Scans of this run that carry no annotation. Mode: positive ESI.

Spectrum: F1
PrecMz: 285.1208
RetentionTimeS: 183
peak_mz: [134.942, 138.030, 176.051, 190.165, 227.150, 241.034, 249.145, 266.075, 273.072]
rel_int: [633, 550, 999, 832, 924, 608, 791, 233, 616]

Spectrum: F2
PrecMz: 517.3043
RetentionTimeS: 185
peak_mz: [89.061, 103.075, 117.089, 133.085, 147.104, 165.058, 177.114, 196.068, 210.143, 217.153, 227.066, 250.911, 265.036, 265.165, 279.135, 298.186, 323.210, 327.194, 341.217, 412.691, 429.274, 433.939, 480.505, 498.486, 506.403, 507.499, 507.995, 509.995]
rel_int: [110, 999, 106, 558, 348, 83, 282, 117, 68, 103, 66, 78, 70, 143, 79, 76, 65, 110, 123, 78, 121, 81, 92, 106, 69, 177, 67, 72]

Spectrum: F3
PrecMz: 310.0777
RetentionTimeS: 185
peak_mz: [110.976, 116.988, 127.038, 145.045, 163.026, 167.067, 182.061, 190.059, 192.942, 193.130, 193.816, 195.018, 197.087, 200.039, 202.008, 205.087, 217.091, 222.016, 227.059, 228.064, 229.061, 238.065, 251.091, 263.110, 264.116, 275.056, 291.103, 308.200]
rel_int: [330, 285, 279, 279, 327, 999, 295, 301, 291, 259, 279, 285, 275, 311, 368, 480, 275, 317, 320, 346, 327, 301, 307, 423, 269, 307, 618, 272]

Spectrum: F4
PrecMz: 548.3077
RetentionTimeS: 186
peak_mz: [103.038, 103.073, 117.096, 133.086, 147.100, 191.124, 208.143, 235.110, 279.145, 346.935, 365.084, 377.200, 385.238, 401.175, 418.839, 443.243, 459.011, 486.197, 489.274, 490.291, 515.520, 527.503, 531.305, 531.563, 532.298, 532.319, 539.747, 546.204]
rel_int: [763, 295, 175, 189, 584, 159, 159, 129, 161, 136, 125, 139, 114, 189, 232, 154, 157, 189, 132, 125, 177, 154, 999, 182, 177, 216, 195, 475]

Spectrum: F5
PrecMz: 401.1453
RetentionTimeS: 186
peak_mz: [101.061, 133.084, 134.092, 151.097, 196.089, 197.126, 209.086, 211.091, 217.086, 223.997, 224.890, 244.075, 247.083, 265.143, 283.168, 315.084, 328.094, 330.109, 335.085, 340.388, 341.123, 351.037, 365.044, 368.122, 380.885, 383.155, 384.148, 399.151]
rel_int: [343, 739, 304, 349, 391, 391, 340, 269, 295, 279, 295, 282, 275, 259, 458, 285, 295, 298, 371, 285, 368, 263, 266, 378, 285, 999, 439, 307]

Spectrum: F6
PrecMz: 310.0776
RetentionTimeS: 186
peak_mz: [123.046, 137.000, 165.066, 173.054, 201.008, 207.092, 216.893, 219.104, 248.935, 263.085, 267.762, 274.899, 304.105, 308.091]
rel_int: [485, 128, 628, 728, 692, 842, 700, 642, 485, 978, 171, 678, 535, 999]

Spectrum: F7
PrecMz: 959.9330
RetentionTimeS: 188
peak_mz: [298.988, 333.722, 353.138, 361.158, 395.207, 416.119, 461.993, 478.977, 488.192, 489.679, 493.145, 555.134, 581.813, 599.303, 747.276, 750.800, 789.969, 791.804, 799.639, 817.823, 818.142, 825.967, 827.051, 860.187, 866.608, 868.928, 956.462, 957.999]
rel_int: [576, 630, 720, 558, 459, 279, 612, 999, 513, 882, 765, 243, 666, 648, 486, 648, 522, 855, 324, 846, 522, 468, 360, 612, 252, 225, 792, 792]

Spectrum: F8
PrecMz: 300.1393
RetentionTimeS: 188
peak_mz: [103.076, 127.110, 133.093, 145.012, 168.072, 169.105, 177.116, 181.070, 183.089, 189.044, 190.086, 193.061, 205.088, 207.054, 209.113, 218.099, 221.065, 233.069, 240.109, 251.075, 255.847, 256.123, 258.083, 260.922, 269.326, 277.089, 278.143, 291.119]
rel_int: [800, 381, 474, 360, 368, 423, 682, 330, 335, 906, 411, 343, 440, 809, 461, 538, 356, 606, 512, 999, 487, 445, 343, 352, 483, 516, 906, 415]

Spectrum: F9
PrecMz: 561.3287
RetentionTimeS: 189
peak_mz: [87.053, 89.057, 103.075, 133.086, 147.103, 161.116, 177.109, 178.117, 191.125, 205.136, 221.138, 239.145, 253.162, 254.947, 265.191, 277.094, 279.204, 283.172, 309.190, 338.118, 341.223, 345.105, 397.254, 401.088, 415.088, 431.272, 432.838, 437.284]
rel_int: [100, 332, 999, 721, 593, 80, 171, 210, 176, 80, 98, 101, 91, 89, 76, 78, 106, 87, 91, 96, 113, 94, 151, 91, 72, 74, 88, 78]

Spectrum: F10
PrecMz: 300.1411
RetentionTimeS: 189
peak_mz: [107.085, 132.057, 134.087, 161.059, 172.053, 177.110, 181.056, 183.101, 202.110, 208.058, 223.128, 240.113, 242.882, 247.087, 251.085, 261.932, 261.978, 265.168, 273.167, 277.094, 277.128, 278.143, 281.921, 282.909, 283.190, 289.087, 291.107]
rel_int: [603, 876, 830, 226, 980, 971, 632, 632, 594, 632, 434, 660, 462, 999, 584, 217, 226, 735, 264, 754, 716, 716, 396, 603, 792, 490, 613]

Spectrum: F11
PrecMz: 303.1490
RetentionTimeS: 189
peak_mz: [89.056, 178.998, 181.045, 182.132, 183.055, 187.926, 188.983, 193.066, 211.132, 249.060, 253.084, 257.285, 261.928, 263.099, 265.899, 266.073, 268.158, 275.150, 280.895, 283.163, 284.231, 301.150, 301.265]
rel_int: [297, 595, 198, 768, 916, 933, 694, 512, 462, 999, 603, 198, 479, 636, 479, 627, 719, 413, 644, 405, 512, 884, 124]

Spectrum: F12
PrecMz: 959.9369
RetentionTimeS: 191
peak_mz: [168.079, 239.050, 295.037, 367.074, 405.285, 415.072, 506.189, 507.513, 516.274, 517.052, 517.447, 530.235, 554.173, 606.744, 619.367, 623.038, 637.953, 730.203, 735.453, 775.099, 777.428, 788.365, 816.920, 847.012, 919.750, 922.927, 950.032, 957.273]
rel_int: [824, 895, 268, 597, 577, 813, 402, 999, 443, 484, 319, 432, 494, 741, 669, 371, 845, 649, 618, 731, 721, 886, 597, 371, 536, 710, 855, 968]

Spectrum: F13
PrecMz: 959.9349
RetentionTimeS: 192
peak_mz: [217.101, 260.081, 330.099, 369.027, 476.046, 528.488, 557.267, 615.181, 616.695, 619.215, 625.095, 627.363, 666.866, 669.970, 749.105, 760.218, 761.217, 775.797, 798.230, 802.738, 814.609, 851.107, 859.921, 866.906, 877.125, 896.962, 924.994, 957.997]
rel_int: [144, 752, 496, 472, 552, 624, 296, 656, 616, 527, 520, 808, 600, 240, 727, 280, 496, 280, 496, 456, 464, 575, 583, 384, 727, 352, 400, 999]

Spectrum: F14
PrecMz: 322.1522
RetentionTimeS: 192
peak_mz: [89.059, 103.074, 133.086, 144.074, 147.100, 151.079, 161.064, 183.075, 188.095, 189.041, 190.085, 196.085, 207.053, 217.121, 227.102, 233.066, 234.114, 236.074, 240.110, 251.080, 257.127, 263.155, 272.882, 277.097, 279.089, 300.148, 303.111, 314.192]
rel_int: [352, 999, 459, 160, 370, 173, 203, 191, 181, 384, 314, 158, 309, 163, 154, 813, 308, 157, 614, 266, 167, 189, 186, 330, 221, 807, 194, 268]

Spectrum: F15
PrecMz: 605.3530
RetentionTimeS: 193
peak_mz: [89.059, 91.062, 103.074, 104.076, 113.059, 117.090, 133.084, 134.095, 147.039, 147.101, 165.110, 175.095, 177.111, 191.127, 221.135, 253.163, 265.160, 265.196, 327.195, 368.238, 371.220, 385.237, 397.252, 429.271, 470.917, 485.289, 504.598, 575.599]
rel_int: [485, 97, 951, 99, 103, 179, 999, 122, 112, 676, 124, 119, 491, 346, 187, 153, 98, 101, 142, 99, 102, 147, 93, 108, 110, 93, 172, 114]

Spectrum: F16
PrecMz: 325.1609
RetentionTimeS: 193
peak_mz: [99.042, 103.075, 193.067, 213.096, 219.081, 220.105, 221.108, 236.861, 237.019, 251.121, 263.120, 273.181, 289.181, 291.121, 308.877, 322.663, 323.139]
rel_int: [928, 605, 656, 999, 938, 252, 747, 615, 726, 857, 817, 787, 918, 504, 424, 726, 403]

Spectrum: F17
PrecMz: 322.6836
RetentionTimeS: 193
peak_mz: [113.062, 139.055, 147.102, 173.097, 189.045, 190.959, 205.059, 205.086, 207.053, 218.128, 222.147, 225.925, 232.132, 233.071, 251.080, 260.926, 264.872, 277.095, 277.345, 278.140, 281.138, 287.080, 289.908, 297.193, 299.903, 301.066, 314.178, 321.126]
rel_int: [459, 696, 344, 736, 388, 393, 450, 357, 402, 352, 428, 620, 317, 999, 732, 339, 370, 428, 375, 433, 326, 388, 504, 375, 339, 450, 571, 308]

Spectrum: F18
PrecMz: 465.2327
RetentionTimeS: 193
peak_mz: [81.063, 89.056, 133.085, 159.095, 189.073, 217.104, 272.894, 287.105, 305.844, 340.044, 350.856, 368.897, 374.820, 374.922, 380.030, 385.057, 392.834, 405.210, 421.197, 445.180, 446.869, 449.535, 455.270, 456.138, 459.257, 462.241, 462.751, 463.245]
rel_int: [434, 589, 363, 495, 467, 467, 424, 377, 584, 457, 457, 518, 405, 518, 726, 443, 419, 358, 443, 462, 603, 429, 636, 476, 419, 646, 999, 608]

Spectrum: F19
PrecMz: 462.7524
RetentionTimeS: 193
peak_mz: [89.061, 133.086, 157.044, 177.116, 191.052, 202.986, 213.105, 267.172, 314.854, 317.150, 318.237, 334.863, 339.849, 388.893, 393.336, 397.147, 401.739, 410.830, 416.848, 419.094, 428.870, 443.767, 447.264, 447.851, 454.260, 454.758, 455.267, 461.175]
rel_int: [885, 999, 334, 366, 242, 281, 288, 448, 380, 388, 402, 274, 267, 323, 252, 288, 420, 281, 405, 242, 533, 814, 302, 263, 416, 323, 256, 398]

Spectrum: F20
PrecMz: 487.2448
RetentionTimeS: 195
peak_mz: [89.060, 133.086, 160.074, 177.112, 217.107, 277.096, 291.158, 305.155, 347.171, 350.183, 356.276, 361.190, 375.187, 387.205, 393.208, 395.255, 437.238, 438.245, 440.249, 457.766, 463.262, 464.738, 476.267, 476.771, 481.265, 484.254, 484.751, 485.259]
rel_int: [415, 700, 129, 389, 188, 156, 142, 128, 131, 129, 162, 192, 155, 132, 160, 127, 414, 139, 142, 149, 158, 143, 315, 356, 205, 999, 982, 296]

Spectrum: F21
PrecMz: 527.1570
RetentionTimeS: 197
peak_mz: [140.046, 153.056, 181.049, 182.052, 185.081, 186.083, 199.059, 325.091, 343.100, 344.104]
rel_int: [26, 22, 999, 100, 212, 20, 89, 60, 191, 39]

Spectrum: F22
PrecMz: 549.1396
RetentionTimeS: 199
peak_mz: [113.963, 175.110, 192.105, 247.056, 247.939, 249.098, 252.044, 285.065, 300.212, 330.158, 341.130, 346.107, 353.108, 363.105, 371.107, 373.119, 401.093, 406.408, 454.941, 459.837, 468.962, 477.353, 483.270, 488.328, 508.903, 527.490, 528.991, 533.313]
rel_int: [490, 614, 634, 379, 359, 359, 744, 575, 562, 535, 470, 346, 366, 333, 340, 424, 333, 712, 470, 607, 490, 705, 542, 999, 444, 816, 620, 392]

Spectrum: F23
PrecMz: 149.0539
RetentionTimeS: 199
peak_mz: [111.963, 131.001, 131.972, 149.057]
rel_int: [142, 195, 190, 999]

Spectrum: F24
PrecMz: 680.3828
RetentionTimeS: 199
peak_mz: [103.076, 147.064, 177.111, 180.074, 185.126, 192.039, 193.080, 279.197, 317.016, 320.876, 390.843, 426.872, 427.847, 429.333, 435.190, 458.269, 464.869, 489.250, 547.659, 554.254, 569.185, 594.747, 600.770, 604.190, 621.370, 622.538, 634.044, 658.213]
rel_int: [548, 564, 677, 701, 999, 894, 652, 588, 556, 532, 669, 765, 612, 532, 701, 636, 556, 870, 854, 604, 508, 757, 588, 862, 644, 588, 508, 854]

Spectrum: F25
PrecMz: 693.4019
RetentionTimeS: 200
peak_mz: [89.060, 103.075, 104.077, 133.087, 136.106, 147.100, 161.116, 177.114, 191.130, 209.164, 221.133, 235.153, 266.166, 277.886, 283.172, 325.179, 327.197, 344.201, 355.244, 434.897, 441.270, 455.281, 489.247, 523.155, 551.452, 586.341, 590.574, 691.213]
rel_int: [529, 999, 357, 421, 245, 489, 179, 327, 266, 189, 176, 202, 174, 172, 427, 176, 334, 196, 187, 213, 193, 189, 185, 172, 196, 179, 255, 234]

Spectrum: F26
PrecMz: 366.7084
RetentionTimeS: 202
peak_mz: [101.060, 103.036, 103.073, 133.086, 147.061, 164.103, 181.151, 201.000, 207.089, 233.098, 234.080, 235.157, 243.133, 246.160, 249.161, 251.124, 282.065, 285.070, 293.140, 294.151, 303.337, 305.146, 310.167, 328.156, 349.189, 358.714, 359.219, 365.196]
rel_int: [406, 372, 803, 352, 357, 343, 411, 382, 455, 377, 377, 490, 480, 328, 328, 793, 490, 333, 950, 426, 583, 338, 676, 548, 362, 627, 431, 999]

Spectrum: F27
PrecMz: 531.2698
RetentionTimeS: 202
peak_mz: [89.058, 101.062, 131.073, 133.086, 134.087, 145.080, 177.115, 177.143, 178.113, 189.117, 195.122, 196.138, 219.119, 221.143, 239.150, 265.169, 283.172, 311.180, 327.206, 354.870, 371.227, 416.265, 488.878, 507.485, 507.516, 508.514, 520.306, 528.505]
rel_int: [254, 76, 68, 999, 179, 98, 198, 68, 72, 89, 68, 71, 149, 140, 173, 71, 204, 77, 85, 68, 185, 75, 68, 84, 91, 75, 106, 144]

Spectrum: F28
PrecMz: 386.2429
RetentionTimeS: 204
peak_mz: [89.060, 103.039, 103.076, 103.109, 133.085, 147.101, 188.104, 190.048, 210.120, 226.888, 226.981, 228.128, 230.156, 233.070, 239.147, 240.927, 250.093, 262.124, 277.088, 278.140, 283.171, 294.943, 303.216, 337.175, 357.032, 370.884, 378.237, 380.223]
rel_int: [373, 182, 999, 167, 715, 181, 177, 120, 151, 118, 108, 132, 111, 146, 251, 116, 115, 139, 104, 184, 112, 116, 112, 150, 108, 137, 119, 311]

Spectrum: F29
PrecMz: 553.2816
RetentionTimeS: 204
peak_mz: [89.059, 101.059, 107.071, 124.079, 133.085, 134.087, 135.090, 145.083, 175.098, 177.112, 180.016, 207.119, 236.148, 261.126, 324.189, 325.847, 327.194, 371.225, 376.466, 390.242, 491.270, 519.483, 520.675, 542.802, 547.320, 547.348, 550.300, 550.786]
rel_int: [185, 144, 82, 55, 999, 83, 49, 92, 83, 368, 62, 65, 69, 69, 51, 54, 75, 54, 64, 50, 49, 51, 53, 87, 55, 55, 55, 80]

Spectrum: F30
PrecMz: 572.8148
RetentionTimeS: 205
peak_mz: [89.060, 133.082, 174.031, 175.097, 177.115, 216.127, 233.061, 305.160, 333.066, 383.805, 388.716, 393.220, 401.221, 435.221, 435.835, 525.274, 526.295, 531.833, 537.292, 539.776, 561.856, 562.847, 564.320, 564.808, 564.840, 565.320, 570.322, 570.361]
rel_int: [432, 712, 408, 388, 767, 384, 384, 384, 344, 452, 360, 480, 360, 412, 360, 464, 504, 432, 847, 376, 528, 356, 999, 396, 732, 368, 392, 376]

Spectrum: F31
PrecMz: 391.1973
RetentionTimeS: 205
peak_mz: [87.042, 89.058, 103.037, 103.074, 104.079, 133.086, 140.067, 147.101, 149.021, 151.093, 175.096, 177.085, 177.114, 215.091, 271.105, 281.146, 281.171, 283.178, 291.856, 294.088, 305.171, 310.915, 314.854, 333.058, 369.159, 374.980, 383.873, 389.256]
rel_int: [111, 89, 104, 441, 110, 999, 100, 227, 122, 89, 118, 208, 766, 122, 93, 108, 91, 105, 124, 133, 91, 88, 94, 256, 121, 106, 107, 273]

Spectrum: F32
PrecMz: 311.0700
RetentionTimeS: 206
peak_mz: [108.044, 154.060, 155.069, 156.010, 156.076, 157.012, 157.077, 173.060, 218.023, 230.077, 245.104, 246.107]
rel_int: [269, 42, 50, 713, 999, 52, 88, 57, 174, 60, 319, 62]

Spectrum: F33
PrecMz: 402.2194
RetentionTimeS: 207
peak_mz: [89.059, 103.075, 103.130, 107.071, 117.091, 133.085, 140.095, 147.101, 148.103, 151.084, 155.101, 173.103, 177.111, 178.112, 188.102, 191.128, 195.110, 208.143, 221.141, 232.130, 252.168, 261.148, 276.153, 283.186, 384.957, 396.876, 400.245, 402.224]
rel_int: [686, 999, 51, 84, 68, 623, 55, 153, 92, 122, 52, 54, 176, 112, 92, 97, 142, 54, 114, 81, 50, 56, 54, 70, 63, 82, 58, 123]

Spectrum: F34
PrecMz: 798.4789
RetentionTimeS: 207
peak_mz: [103.075, 133.085, 240.148, 245.148, 283.178, 287.110, 292.156, 309.076, 309.186, 315.919, 365.935, 383.816, 403.076, 407.279, 418.449, 432.123, 496.368, 505.203, 555.031, 580.626, 598.191, 602.197, 614.035, 665.804, 686.436, 728.881, 743.006, 781.509]
rel_int: [327, 999, 179, 177, 177, 206, 183, 142, 244, 148, 221, 148, 169, 169, 258, 275, 187, 164, 148, 183, 154, 371, 160, 298, 156, 169, 160, 308]

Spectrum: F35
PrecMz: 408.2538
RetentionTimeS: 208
peak_mz: [89.062, 89.081, 103.043, 103.074, 104.078, 107.084, 133.086, 147.100, 175.092, 191.127, 193.121, 210.131, 237.115, 239.139, 261.134, 265.161, 288.107, 335.092, 349.192, 357.135, 360.378, 375.192, 390.905, 391.239, 393.434, 401.755, 402.235, 406.210]
rel_int: [311, 198, 733, 999, 224, 213, 236, 437, 177, 213, 183, 183, 170, 236, 198, 166, 288, 205, 170, 245, 219, 209, 215, 358, 226, 213, 281, 209]

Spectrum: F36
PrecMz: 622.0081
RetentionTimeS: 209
peak_mz: [177.040, 181.065, 193.170, 229.924, 230.967, 275.099, 297.109, 309.953, 333.957, 334.946, 349.970, 352.940, 360.876, 391.195, 393.960, 413.976, 455.990, 476.021, 523.041, 531.053, 531.104, 540.017, 541.793, 558.025, 578.082, 619.339, 619.839, 620.347]
rel_int: [50, 46, 75, 53, 51, 52, 63, 47, 73, 81, 46, 53, 76, 58, 56, 77, 72, 56, 64, 47, 60, 103, 52, 44, 64, 999, 795, 294]

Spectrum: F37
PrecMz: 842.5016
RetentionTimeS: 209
peak_mz: [95.047, 103.075, 117.092, 133.085, 134.084, 147.107, 161.118, 177.111, 191.127, 291.182, 321.063, 363.249, 416.369, 442.811, 451.282, 513.113, 551.837, 552.812, 574.351, 583.170, 600.979, 625.156, 675.121, 682.716, 717.914, 741.429, 825.511, 826.508]
rel_int: [138, 918, 223, 999, 197, 189, 168, 753, 246, 165, 146, 152, 162, 140, 205, 144, 238, 197, 154, 140, 165, 187, 177, 252, 160, 142, 345, 156]

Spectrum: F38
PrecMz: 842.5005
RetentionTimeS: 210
peak_mz: [103.071, 121.085, 133.082, 137.058, 147.103, 221.130, 263.068, 273.087, 285.170, 313.187, 319.031, 336.038, 359.145, 364.132, 385.257, 445.055, 465.966, 528.617, 576.302, 587.792, 616.226, 705.994, 712.647, 825.514, 826.561, 829.994, 833.194, 839.254]
rel_int: [838, 698, 999, 590, 677, 657, 664, 604, 516, 490, 543, 382, 704, 523, 436, 751, 550, 557, 523, 463, 624, 389, 429, 523, 349, 376, 382, 597]

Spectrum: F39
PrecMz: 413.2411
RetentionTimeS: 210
peak_mz: [103.074, 133.083, 137.094, 141.057, 145.085, 147.107, 153.089, 175.097, 177.112, 177.142, 180.135, 210.063, 221.082, 221.134, 249.155, 265.157, 283.176, 289.092, 296.878, 315.146, 329.070, 334.312, 338.975, 368.886, 379.197, 393.198, 394.233, 411.203]
rel_int: [628, 692, 583, 356, 317, 445, 410, 826, 999, 603, 569, 445, 381, 727, 371, 356, 549, 361, 430, 317, 509, 396, 475, 415, 480, 406, 326, 356]

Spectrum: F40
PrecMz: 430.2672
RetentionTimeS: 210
peak_mz: [89.057, 103.039, 103.074, 124.081, 133.086, 147.098, 167.062, 173.108, 177.111, 182.083, 188.102, 206.128, 209.135, 210.110, 225.067, 235.119, 244.122, 253.168, 261.146, 294.949, 302.700, 321.125, 339.039, 375.858, 387.192, 395.174, 412.939, 421.759]
rel_int: [154, 999, 603, 154, 692, 378, 211, 186, 719, 185, 163, 231, 163, 200, 156, 149, 215, 259, 170, 211, 181, 138, 172, 202, 158, 193, 147, 161]

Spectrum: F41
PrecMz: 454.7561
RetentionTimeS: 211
peak_mz: [89.059, 103.075, 133.085, 147.101, 166.089, 173.099, 177.111, 178.115, 188.105, 189.039, 191.125, 196.082, 210.112, 217.124, 232.125, 239.142, 251.078, 254.139, 261.147, 283.178, 319.172, 320.182, 432.223, 443.783, 444.282, 446.258, 446.758]
rel_int: [395, 999, 771, 570, 142, 139, 419, 115, 119, 124, 150, 92, 101, 121, 101, 167, 96, 102, 223, 166, 99, 107, 94, 228, 117, 508, 346]

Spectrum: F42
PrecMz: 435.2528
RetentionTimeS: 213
peak_mz: [87.046, 103.074, 104.076, 111.068, 118.095, 133.085, 139.049, 150.142, 177.110, 178.114, 199.122, 202.108, 221.138, 276.111, 284.187, 290.891, 315.926, 327.197, 345.094, 352.960, 370.850, 374.181, 413.214, 417.146, 419.276, 420.244, 433.218, 433.263]
rel_int: [230, 565, 156, 189, 152, 999, 193, 220, 419, 156, 125, 138, 197, 181, 171, 130, 232, 218, 197, 121, 129, 125, 134, 142, 144, 167, 162, 134]

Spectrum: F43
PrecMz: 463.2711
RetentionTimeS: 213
peak_mz: [103.077, 133.085, 147.103, 149.042, 161.123, 168.050, 177.107, 180.079, 209.133, 255.870, 257.040, 260.014, 261.144, 262.135, 271.096, 300.910, 301.092, 310.034, 357.721, 383.250, 388.886, 410.839, 415.940, 439.251, 441.274, 444.843, 449.927, 461.236]
rel_int: [999, 900, 388, 385, 325, 321, 333, 313, 385, 297, 337, 305, 365, 456, 333, 333, 448, 293, 436, 321, 333, 420, 289, 365, 603, 476, 325, 357]

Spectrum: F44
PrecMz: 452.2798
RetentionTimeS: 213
peak_mz: [89.063, 103.044, 103.074, 129.071, 133.083, 133.131, 147.067, 147.103, 148.100, 150.109, 177.113, 178.119, 217.124, 238.154, 245.138, 253.160, 271.138, 275.047, 318.216, 319.087, 331.390, 365.859, 391.234, 399.363, 406.179, 412.843, 443.790, 446.753]
rel_int: [254, 386, 675, 292, 348, 310, 259, 999, 286, 302, 502, 281, 292, 386, 286, 381, 259, 251, 275, 251, 405, 257, 281, 254, 257, 351, 356, 286]

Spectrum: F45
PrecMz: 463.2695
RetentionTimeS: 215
peak_mz: [89.058, 90.062, 103.041, 103.072, 115.075, 124.082, 133.087, 147.100, 177.112, 178.108, 184.114, 193.080, 199.131, 221.137, 223.068, 237.148, 265.162, 283.176, 309.199, 323.202, 327.204, 331.379, 357.170, 361.330, 369.873, 392.834, 437.254, 457.254]
rel_int: [491, 149, 160, 743, 160, 147, 999, 721, 868, 155, 149, 155, 146, 532, 164, 147, 268, 155, 169, 164, 151, 192, 157, 155, 146, 195, 230, 166]

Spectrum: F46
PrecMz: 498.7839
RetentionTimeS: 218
peak_mz: [83.019, 89.058, 103.074, 104.078, 109.063, 131.071, 133.086, 147.100, 148.101, 177.112, 191.158, 195.119, 213.013, 221.135, 239.149, 243.162, 265.115, 283.176, 327.823, 353.217, 368.045, 387.216, 394.114, 438.816, 441.154, 442.150, 460.146, 476.720]
rel_int: [147, 241, 441, 85, 60, 97, 322, 400, 55, 266, 59, 57, 67, 168, 71, 86, 59, 112, 66, 56, 56, 72, 64, 57, 999, 82, 62, 56]

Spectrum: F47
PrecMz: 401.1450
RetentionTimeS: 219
peak_mz: [123.051, 157.021, 161.055, 177.113, 181.095, 202.116, 261.085, 262.094, 264.913, 266.084, 270.082, 275.123, 276.084, 282.087, 282.130, 293.074, 294.090, 314.134, 315.099, 330.106, 333.345, 339.121, 368.129, 371.152, 381.371, 383.154, 383.685, 393.382]
rel_int: [165, 174, 208, 180, 255, 198, 274, 190, 165, 155, 186, 180, 182, 159, 194, 206, 172, 208, 198, 178, 180, 198, 168, 188, 153, 999, 212, 186]

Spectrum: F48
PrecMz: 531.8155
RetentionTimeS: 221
peak_mz: [89.057, 90.063, 103.075, 117.090, 131.068, 133.085, 147.092, 147.103, 177.112, 188.113, 191.126, 206.129, 210.117, 219.128, 221.135, 222.143, 248.144, 279.177, 283.177, 298.192, 300.094, 315.201, 367.230, 395.412, 406.120, 528.782, 529.279, 530.282]
rel_int: [669, 193, 999, 168, 280, 987, 215, 270, 469, 239, 414, 270, 170, 337, 314, 192, 259, 327, 260, 245, 172, 172, 212, 227, 230, 229, 185, 424]

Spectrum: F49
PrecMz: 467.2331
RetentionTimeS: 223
peak_mz: [89.058, 89.084, 133.085, 144.072, 155.101, 166.089, 175.101, 177.114, 178.109, 188.104, 190.119, 199.127, 215.131, 221.137, 233.069, 234.118, 251.070, 265.178, 277.097, 283.186, 309.187, 348.417, 446.870, 465.251]
rel_int: [725, 131, 999, 147, 119, 308, 207, 442, 107, 345, 125, 202, 122, 381, 167, 140, 134, 111, 158, 214, 100, 111, 154, 217]

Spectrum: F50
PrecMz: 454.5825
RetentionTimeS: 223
peak_mz: [89.058, 129.054, 131.075, 133.087, 135.087, 144.070, 164.104, 166.091, 177.111, 177.171, 188.102, 191.973, 199.123, 205.127, 211.120, 221.138, 253.142, 279.069, 309.194, 327.199, 334.171, 376.937, 394.874, 399.899, 415.249, 439.838, 447.413, 452.926]
rel_int: [670, 223, 174, 999, 180, 176, 415, 174, 972, 200, 168, 233, 347, 168, 186, 529, 172, 202, 333, 321, 223, 208, 196, 174, 266, 180, 225, 204]

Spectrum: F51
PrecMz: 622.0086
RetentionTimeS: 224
peak_mz: [190.968, 191.960, 205.965, 210.090, 211.130, 229.919, 245.152, 264.922, 285.949, 291.181, 309.958, 311.948, 331.969, 393.973, 403.126, 469.296, 477.995, 499.238, 506.823, 541.349, 553.320, 558.006, 571.010, 597.313, 597.811, 598.318, 601.308, 610.328]
rel_int: [257, 278, 306, 294, 365, 328, 254, 337, 356, 257, 430, 535, 365, 362, 257, 331, 999, 387, 284, 266, 266, 653, 278, 316, 613, 402, 365, 362]

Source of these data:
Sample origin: Homo sapiens
Acquired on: maXis
Run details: method: C18 reverse phase, ESI positive, maXis; material: facial skin swab; clinical group: healthy; extract: ethanol-water 1:1
Dataset: Shiseido skin samples
Keywords: skin, beauty products
